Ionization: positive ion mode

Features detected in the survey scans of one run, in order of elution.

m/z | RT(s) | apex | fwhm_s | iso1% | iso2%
416.230 | 605 | 7.1e0 | 5 | - | -
112.520 | 606 | 1.5e1 | 6 | - | -
154.991 | 607 | 1.8e1 | 5 | - | -
101.070 | 607 | 1.2e1 | 7 | - | -
115.967 | 608 | 2.5e1 | 8 | - | -
415.210 | 608 | 1.3e1 | 6 | - | -
111.982 | 608 | 2.4e1 | 8 | - | -
171.993 | 608 | 8.1e0 | 3 | - | -
169.984 | 609 | 1.8e1 | 11 | - | -
112.517 | 610 | 1.5e1 | 17 | - | -
111.522 | 610 | 2.4e1 | 8 | - | -
100.014 | 610 | 1.4e1 | 8 | - | -
102.093 | 610 | 1.2e1 | 5 | - | -
182.982 | 612 | 2.2e1 | 6 | - | -
165.994 | 612 | 9.1e0 | 11 | - | -
182.977 | 612 | 1.4e1 | 6 | - | -
186.962 | 613 | 4.3e1 | 8 | - | -
159.964 | 613 | 1.3e1 | 5 | - | -
124.961 | 613 | 8.1e0 | 3 | - | -
139.991 | 613 | 3.4e1 | 6 | - | -
730.294 | 614 | 6.1e1 | 8 | 49 | -
701.343 | 614 | 1.3e1 | 4 | - | -
125.966 | 614 | 8.7e0 | 4 | - | -
130.009 | 614 | 8.1e0 | 4 | - | -
497.318 | 615 | 5.8e1 | 15 | - | -
128.955 | 615 | 4.2e1 | 10 | - | -
335.266 | 615 | 2.3e1 | 5 | - | -
695.404 | 615 | 2.6e1 | 4 | - | -
111.979 | 615 | 1.8e1 | 4 | - | -
158.004 | 615 | 1.4e1 | 6 | - | -
733.321 | 615 | 9.1e0 | 5 | - | -
154.994 | 616 | 2.1e1 | 8 | - | -
153.981 | 616 | 1.0e1 | 4 | - | -
110.020 | 616 | 4.1e1 | 29 | - | -
498.318 | 616 | 1.7e1 | 5 | - | -
143.967 | 617 | 1.9e1 | 9 | - | -
159.972 | 617 | 1.1e1 | 4 | - | -
145.960 | 617 | 8.0e0 | 2 | - | -
115.968 | 617 | 2.4e1 | 5 | - | -
171.991 | 618 | 1.0e1 | 4 | - | -
286.889 | 618 | 9.1e0 | 4 | - | -
516.325 | 618 | 8.1e0 | 4 | - | -
110.520 | 618 | 7.1e0 | 19 | - | -
732.294 | 619 | 1.4e1 | 8 | - | -
153.981 | 619 | 1.3e1 | 4 | - | -
309.212 | 619 | 7.1e0 | 6 | - | -
186.962 | 619 | 3.6e1 | 4 | - | -
696.400 | 619 | 9.1e0 | 6 | - | -
141.002 | 621 | 1.1e1 | 6 | - | -
733.314 | 621 | 9.0e0 | 4 | - | -
110.021 | 621 | 3.5e1 | 6 | - | -
115.967 | 621 | 2.6e1 | 5 | - | -
143.962 | 621 | 2.2e1 | 6 | - | -
155.984 | 621 | 8.1e0 | 4 | - | -
182.990 | 622 | 2.0e1 | 6 | - | -
368.149 | 622 | 2.2e1 | 5 | - | -
156.996 | 623 | 7.1e0 | 3 | - | -
659.374 | 623 | 5.2e1 | 12 | 43 | -
695.412 | 623 | 1.9e1 | 4 | - | -
615.299 | 623 | 9.1e0 | 3 | - | -
367.152 | 624 | 4.4e1 | 14 | - | -
694.419 | 624 | 5.5e1 | 4 | - | -
100.012 | 624 | 1.1e1 | 5 | - | -
102.092 | 624 | 1.1e1 | 7 | - | -
261.225 | 625 | 2.5e1 | 6 | - | -
492.273 | 625 | 1.7e1 | 3 | - | -
477.291 | 625 | 1.5e1 | 3 | - | -
186.962 | 625 | 4.6e1 | 10 | - | -
143.965 | 625 | 2.4e1 | 8 | - | -
112.962 | 625 | 1.7e1 | 3 | - | -
571.221 | 625 | 1.1e1 | 5 | - | -
115.968 | 626 | 2.6e1 | 7 | - | -
111.983 | 626 | 1.8e1 | 6 | - | -
258.895 | 626 | 1.3e1 | 5 | - | -
145.931 | 627 | 8.1e0 | 4 | - | -
159.968 | 628 | 1.1e1 | 3 | - | -
114.974 | 628 | 8.1e0 | 4 | - | -
169.972 | 629 | 9.5e0 | 3 | - | -
477.296 | 629 | 2.0e1 | 4 | - | -
303.896 | 629 | 1.0e1 | 4 | - | -
241.882 | 630 | 1.8e1 | 6 | - | -
730.293 | 630 | 5.2e1 | 2 | - | -
731.300 | 630 | 4.1e1 | 6 | - | -
261.227 | 630 | 2.5e1 | 5 | - | -
695.425 | 631 | 2.4e1 | 4 | - | -
367.155 | 631 | 2.6e1 | 5 | - | -
100.014 | 631 | 1.5e1 | 4 | - | -
262.224 | 632 | 8.1e0 | 3 | - | -
730.300 | 633 | 5.2e1 | 12 | - | -
497.322 | 633 | 1.6e1 | 7 | - | -
143.960 | 634 | 2.2e1 | 13 | - | -
113.019 | 634 | 1.5e1 | 12 | - | -
477.288 | 635 | 2.2e1 | 8 | - | -
102.090 | 635 | 7.1e0 | 6 | - | -
699.365 | 636 | 4.2e1 | 9 | 34 | -
139.993 | 636 | 3.3e1 | 3 | - | -
367.150 | 637 | 2.0e1 | 2 | - | -
100.016 | 637 | 1.3e1 | 3 | - | -
492.290 | 637 | 1.0e1 | 4 | - | -
140.992 | 637 | 1.4e1 | 3 | - | -
159.971 | 638 | 1.4e1 | 11 | - | -
695.429 | 639 | 1.9e1 | 6 | 42 | -
186.964 | 639 | 3.9e1 | 4 | - | -
335.264 | 639 | 3.5e1 | 9 | - | -
111.983 | 639 | 1.9e1 | 6 | - | -
111.521 | 640 | 2.6e1 | 32 | - | -
731.294 | 640 | 2.1e1 | 5 | - | -
101.071 | 640 | 1.1e1 | 4 | - | -
354.278 | 641 | 3.4e1 | 4 | - | -
117.963 | 641 | 1.1e1 | 3 | - | -
100.010 | 641 | 9.8e0 | 6 | - | -
110.522 | 641 | 8.8e0 | 3 | - | -
114.016 | 641 | 9.1e0 | 5 | - | -
153.988 | 642 | 8.1e0 | 3 | - | -
143.963 | 643 | 1.9e1 | 4 | - | -
595.273 | 643 | 1.1e1 | 4 | - | -
117.965 | 644 | 8.4e0 | 4 | - | -
111.986 | 645 | 1.7e1 | 7 | - | -
140.969 | 645 | 9.2e0 | 6 | - | -
114.973 | 648 | 1.0e1 | 7 | - | -
139.990 | 648 | 3.7e1 | 13 | - | -
117.960 | 649 | 1.4e1 | 3 | - | -
101.069 | 649 | 9.2e0 | 6 | - | -
519.332 | 649 | 5.9e1 | 10 | - | -
241.892 | 649 | 2.1e1 | 5 | - | -
158.006 | 650 | 1.7e1 | 5 | - | -
243.892 | 650 | 1.0e1 | 6 | - | -
101.009 | 650 | 7.1e0 | 5 | - | -
223.996 | 650 | 1.1e1 | 4 | - | -
110.020 | 651 | 4.6e1 | 43 | - | -
113.016 | 651 | 1.6e1 | 10 | - | -
153.983 | 651 | 8.1e0 | 6 | - | -
149.956 | 651 | 7.1e0 | 3 | - | -
102.093 | 652 | 1.0e1 | 4 | - | -
143.959 | 652 | 2.9e1 | 8 | - | -
112.959 | 652 | 1.3e1 | 4 | - | -
520.276 | 653 | 1.3e1 | 7 | - | -
185.989 | 653 | 8.1e0 | 3 | - | -
115.966 | 654 | 2.6e1 | 6 | - | -
165.992 | 654 | 9.1e0 | 5 | - | -
351.150 | 655 | 7.1e0 | 2 | - | -
139.987 | 656 | 3.7e1 | 5 | - | -
102.098 | 656 | 1.6e1 | 5 | - | -
140.958 | 656 | 7.3e0 | 6 | - | -
114.976 | 656 | 7.1e0 | 5 | - | -
130.967 | 657 | 3.8e1 | 16 | - | -
186.962 | 657 | 4.6e1 | 4 | - | -
115.969 | 657 | 3.2e1 | 6 | - | -
101.507 | 657 | 7.7e0 | 6 | - | -
184.988 | 658 | 2.4e1 | 4 | - | -
306.904 | 658 | 7.1e0 | 5 | - | -
139.992 | 659 | 3.6e1 | 7 | - | -
143.955 | 659 | 1.9e1 | 5 | - | -
111.983 | 660 | 1.5e1 | 4 | - | -
100.014 | 660 | 1.1e1 | 14 | - | -
112.519 | 661 | 1.7e1 | 21 | - | -
137.983 | 661 | 7.1e0 | 4 | - | -
117.961 | 662 | 1.2e1 | 8 | - | -
128.954 | 663 | 3.4e1 | 6 | - | -
186.966 | 664 | 4.3e1 | 6 | - | -
130.970 | 664 | 3.6e1 | 16 | - | -
159.968 | 664 | 9.6e0 | 10 | - | -
115.966 | 664 | 3.0e1 | 10 | - | -
137.968 | 664 | 9.1e0 | 4 | - | -
182.985 | 665 | 2.0e1 | 6 | - | -
101.509 | 665 | 7.1e0 | 7 | - | -
113.969 | 666 | 5.2e1 | 7 | - | -
113.016 | 666 | 2.5e1 | 6 | - | -
186.963 | 667 | 3.7e1 | 24 | - | -
128.950 | 667 | 3.0e1 | 8 | - | -
100.510 | 667 | 3.9e1 | 62 | - | -
113.018 | 667 | 1.5e1 | 5 | - | -
143.961 | 668 | 2.6e1 | 4 | - | -
505.266 | 669 | 4.3e1 | 10 | - | -
277.222 | 669 | 2.4e1 | 4 | - | -
243.885 | 670 | 1.1e1 | 4 | - | -
114.975 | 670 | 1.0e1 | 9 | - | -
452.250 | 670 | 1.3e1 | 4 | - | -
113.020 | 671 | 1.6e1 | 3 | - | -
182.991 | 671 | 1.6e1 | 6 | - | -
619.277 | 671 | 1.2e1 | 4 | - | -
300.978 | 671 | 7.1e0 | 3 | - | -
139.989 | 671 | 3.9e1 | 11 | - | -
487.256 | 671 | 3.0e1 | 10 | - | -
110.522 | 671 | 9.7e0 | 5 | - | -
112.521 | 672 | 2.3e1 | 5 | - | -
469.240 | 672 | 1.8e1 | 4 | - | -
558.182 | 672 | 1.6e1 | 5 | - | -
101.071 | 672 | 1.2e1 | 6 | - | -
169.977 | 672 | 1.0e1 | 5 | - | -
117.962 | 673 | 1.0e1 | 5 | - | -
522.351 | 673 | 2.9e1 | 5 | - | -
100.013 | 673 | 1.2e1 | 11 | - | -
334.254 | 674 | 3.4e1 | 7 | - | -
143.959 | 674 | 2.4e1 | 4 | - | -
158.003 | 674 | 1.3e1 | 11 | - | -
240.104 | 674 | 8.1e0 | 4 | - | -
111.521 | 675 | 2.8e1 | 10 | - | -
184.989 | 675 | 2.5e1 | 8 | - | -
153.989 | 675 | 9.5e0 | 3 | - | -
115.969 | 676 | 3.4e1 | 10 | - | -
159.970 | 676 | 1.4e1 | 8 | - | -
538.283 | 676 | 9.1e0 | 4 | - | -
634.209 | 676 | 8.4e0 | 4 | - | -
580.290 | 676 | 2.1e1 | 7 | - | -
261.223 | 676 | 1.7e1 | 6 | - | -
353.277 | 677 | 5.9e1 | 5 | - | -
130.969 | 677 | 2.6e1 | 8 | - | -
635.201 | 677 | 1.4e1 | 5 | - | -
102.093 | 677 | 1.2e1 | 4 | - | -
619.269 | 677 | 1.1e1 | 7 | - | -
100.513 | 678 | 3.4e1 | 4 | - | -
182.985 | 678 | 2.2e1 | 3 | - | -
632.204 | 678 | 2.0e1 | 5 | - | -
240.113 | 678 | 9.3e0 | 4 | - | -
337.277 | 679 | 2.7e1 | 7 | - | -
156.990 | 679 | 8.8e0 | 7 | - | -
139.992 | 679 | 3.7e1 | 3 | - | -
114.018 | 679 | 7.7e0 | 5 | - | -
497.311 | 680 | 2.6e1 | 5 | - | -
354.281 | 680 | 1.5e1 | 5 | - | -
112.519 | 681 | 1.7e1 | 9 | - | -
182.987 | 682 | 1.9e1 | 5 | - | -
169.979 | 683 | 1.3e1 | 7 | - | -
632.215 | 683 | 1.2e1 | 4 | - | -
412.218 | 683 | 1.0e1 | 4 | - | -
101.068 | 683 | 1.1e1 | 11 | - | -
401.300 | 683 | 7.1e0 | 6 | - | -
165.987 | 684 | 1.3e1 | 6 | - | -
145.931 | 684 | 1.0e1 | 3 | - | -
153.981 | 684 | 8.1e0 | 3 | - | -
112.961 | 684 | 1.4e1 | 4 | - | -
334.247 | 684 | 9.1e0 | 4 | - | -
579.292 | 685 | 5.7e1 | 15 | - | -
128.957 | 686 | 3.3e1 | 6 | - | -
184.988 | 686 | 3.0e1 | 10 | - | -
115.967 | 686 | 2.7e1 | 12 | - | -
137.969 | 686 | 1.2e1 | 6 | - | -
561.195 | 686 | 1.5e1 | 4 | - | -
100.012 | 686 | 1.2e1 | 3 | - | -
128.952 | 687 | 3.0e1 | 6 | - | -
507.272 | 687 | 2.0e1 | 4 | - | -
636.208 | 687 | 7.1e0 | 6 | - | -
139.989 | 687 | 4.4e1 | 12 | - | -
523.296 | 687 | 2.3e1 | 6 | - | -
158.008 | 687 | 1.3e1 | 7 | - | -
336.270 | 688 | 2.5e1 | 7 | - | -
142.994 | 688 | 8.1e0 | 3 | - | -
479.299 | 688 | 4.7e1 | 7 | 32 | -
130.970 | 689 | 2.5e1 | 9 | - | -
113.967 | 690 | 5.1e1 | 27 | - | -
529.267 | 690 | 1.2e1 | 3 | - | -
140.994 | 690 | 1.8e1 | 6 | - | -
333.247 | 691 | 3.6e1 | 10 | 25 | -
527.247 | 691 | 1.4e1 | 8 | - | -
144.986 | 691 | 8.1e0 | 6 | - | -
128.955 | 691 | 3.1e1 | 20 | - | -
101.074 | 691 | 1.3e1 | 4 | - | -
159.969 | 692 | 1.1e1 | 5 | - | -
184.986 | 692 | 2.9e1 | 6 | - | -
241.888 | 692 | 1.5e1 | 6 | - | -
568.236 | 692 | 1.3e1 | 9 | - | -
141.963 | 693 | 5.6e1 | 3 | - | -
145.958 | 694 | 1.5e1 | 9 | - | -
488.265 | 694 | 1.9e1 | 6 | - | -
142.990 | 694 | 9.9e0 | 4 | - | -
159.974 | 694 | 7.1e0 | 4 | - | -
333.251 | 695 | 4.4e1 | 4 | - | -
101.071 | 695 | 9.1e0 | 3 | - | -
101.509 | 695 | 9.1e0 | 11 | - | -
569.247 | 695 | 9.1e0 | 7 | - | -
140.997 | 696 | 1.8e1 | 2 | - | -
243.881 | 696 | 1.3e1 | 6 | - | -
147.962 | 696 | 7.1e0 | 3 | - | -
507.292 | 697 | 2.1e1 | 3 | - | -
452.255 | 697 | 1.3e1 | 5 | - | -
110.523 | 697 | 9.1e0 | 11 | - | -
113.018 | 697 | 1.9e1 | 7 | - | -
597.311 | 698 | 1.7e1 | 3 | - | -
101.009 | 698 | 7.1e0 | 11 | - | -
241.884 | 698 | 2.0e1 | 5 | - | -
112.517 | 699 | 1.5e1 | 6 | - | -
102.093 | 699 | 1.2e1 | 12 | - | -
309.207 | 699 | 8.3e0 | 5 | - | -
125.970 | 700 | 1.1e1 | 4 | - | -
354.284 | 700 | 1.9e1 | 7 | - | -
111.982 | 700 | 1.7e1 | 4 | - | -
537.315 | 701 | 1.8e1 | 4 | - | -
522.295 | 702 | 2.4e1 | 3 | - | -
145.933 | 702 | 7.7e0 | 4 | - | -
141.964 | 702 | 5.9e1 | 3 | - | -
337.275 | 702 | 2.7e1 | 3 | - | -
140.995 | 702 | 2.3e1 | 5 | - | -
115.972 | 702 | 2.1e1 | 5 | - | -
124.964 | 702 | 7.1e0 | 6 | - | -
130.970 | 703 | 2.2e1 | 13 | - | -
110.020 | 703 | 4.4e1 | 26 | - | -
579.293 | 703 | 3.0e1 | 8 | - | -
158.007 | 704 | 1.1e1 | 5 | - | -
140.960 | 704 | 1.1e1 | 5 | - | -
113.015 | 704 | 1.9e1 | 4 | - | -
154.995 | 704 | 1.3e1 | 6 | - | -
338.288 | 705 | 1.3e1 | 5 | - | -
143.964 | 705 | 3.8e1 | 17 | - | -
597.305 | 706 | 1.9e1 | 5 | - | -
523.293 | 706 | 1.0e1 | 5 | - | -
115.967 | 707 | 2.8e1 | 14 | - | -
145.960 | 708 | 1.4e1 | 6 | - | -
110.523 | 708 | 1.0e1 | 3 | - | -
158.004 | 708 | 1.4e1 | 4 | - | -
279.236 | 709 | 4.2e1 | 12 | - | -
335.272 | 709 | 1.5e1 | 3 | - | -
141.961 | 710 | 5.0e1 | 5 | - | -
184.989 | 710 | 2.9e1 | 19 | - | -
704.532 | 710 | 1.1e1 | 3 | - | -
147.969 | 710 | 8.1e0 | 6 | - | -
111.983 | 712 | 1.3e1 | 3 | - | -
113.965 | 712 | 4.6e1 | 5 | - | -
130.967 | 712 | 2.1e1 | 11 | - | -
101.510 | 712 | 1.1e1 | 9 | - | -
144.989 | 712 | 8.1e0 | 3 | - | -
616.460 | 713 | 1.2e1 | 3 | - | -
165.984 | 713 | 1.1e1 | 3 | - | -
101.506 | 713 | 9.1e0 | 7 | - | -
542.438 | 713 | 8.1e0 | 2 | - | -
471.251 | 713 | 7.1e0 | 6 | - | -
336.271 | 714 | 1.4e1 | 5 | - | -
186.969 | 714 | 3.4e1 | 7 | - | -
112.519 | 715 | 2.4e1 | 13 | - | -
496.353 | 715 | 2.3e1 | 3 | - | -
748.529 | 715 | 1.3e1 | 3 | - | -
660.481 | 715 | 8.9e0 | 4 | - | -
182.974 | 716 | 3.1e1 | 5 | - | -
586.455 | 716 | 9.1e0 | 5 | - | -
484.392 | 717 | 5.4e1 | 4 | - | -
143.963 | 717 | 4.0e1 | 8 | - | -
140.996 | 717 | 2.2e1 | 8 | - | -
144.982 | 717 | 1.1e1 | 7 | - | -
555.404 | 717 | 1.0e1 | 4 | - | -
511.393 | 717 | 1.0e1 | 4 | - | -
141.987 | 718 | 2.2e1 | 5 | - | -
101.072 | 718 | 1.4e1 | 25 | - | -
577.396 | 718 | 9.9e0 | 5 | - | -
101.009 | 718 | 8.1e0 | 4 | - | -
482.402 | 718 | 8.1e0 | 5 | - | -
572.446 | 718 | 2.6e1 | 14 | - | -
704.520 | 718 | 1.4e1 | 5 | - | -
349.312 | 718 | 1.1e1 | 4 | - | -
101.510 | 718 | 9.1e0 | 5 | - | -
160.970 | 718 | 7.1e0 | 3 | - | -
113.967 | 719 | 5.5e1 | 65 | - | -
100.510 | 719 | 4.9e1 | 52 | - | -
423.338 | 719 | 3.6e1 | 6 | - | -
115.969 | 719 | 2.8e1 | 8 | - | -
616.461 | 720 | 1.4e1 | 7 | - | -
243.884 | 720 | 1.4e1 | 4 | - | -
455.375 | 720 | 1.1e1 | 4 | - | -
528.422 | 720 | 4.0e1 | 8 | - | -
433.233 | 720 | 1.7e1 | 8 | - | -
489.260 | 720 | 1.4e1 | 5 | - | -
336.298 | 721 | 5.8e1 | 7 | - | -
396.340 | 721 | 4.6e1 | 5 | - | -
110.020 | 721 | 3.3e1 | 17 | - | -
313.247 | 721 | 2.8e1 | 5 | - | -
381.346 | 721 | 2.3e1 | 4 | - | -
117.958 | 721 | 1.5e1 | 6 | - | -
459.337 | 721 | 1.3e1 | 5 | - | -
528.411 | 721 | 3.5e1 | 3 | - | -
165.987 | 721 | 2.1e1 | 5 | - | -
586.457 | 721 | 8.0e0 | 3 | 50 | -
366.330 | 722 | 5.3e1 | 4 | - | -
130.969 | 722 | 2.1e1 | 6 | - | -
425.374 | 722 | 1.7e1 | 3 | - | -
467.371 | 722 | 1.5e1 | 3 | - | -
144.979 | 722 | 1.1e1 | 5 | - | -
110.522 | 722 | 9.1e0 | 5 | - | -
163.989 | 722 | 7.1e0 | 4 | - | -
393.329 | 722 | 1.3e1 | 3 | - | -
159.974 | 722 | 1.1e1 | 4 | - | -
178.996 | 722 | 7.1e0 | 4 | - | -
484.394 | 723 | 5.8e1 | 7 | - | -
358.277 | 724 | 1.8e1 | 9 | - | -
394.353 | 724 | 1.5e1 | 4 | - | -
468.397 | 724 | 3.4e1 | 7 | - | -
291.261 | 724 | 3.1e1 | 10 | - | -
467.365 | 724 | 1.7e1 | 7 | - | -
469.385 | 724 | 1.0e1 | 7 | - | -
437.369 | 724 | 9.1e0 | 6 | - | -
305.271 | 725 | 9.1e0 | 4 | - | -
291.251 | 725 | 2.8e1 | 4 | - | -
445.322 | 726 | 4.3e1 | 12 | - | -
258.901 | 726 | 1.4e1 | 3 | - | -
262.154 | 726 | 1.3e1 | 4 | - | -
140.954 | 726 | 7.1e0 | 4 | - | -
410.354 | 726 | 5.0e1 | 12 | - | -
322.299 | 726 | 2.0e1 | 8 | - | -
243.886 | 726 | 1.5e1 | 4 | - | -
144.986 | 726 | 1.1e1 | 5 | - | -
440.362 | 727 | 5.5e1 | 3 | - | -
241.891 | 727 | 2.1e1 | 3 | - | -
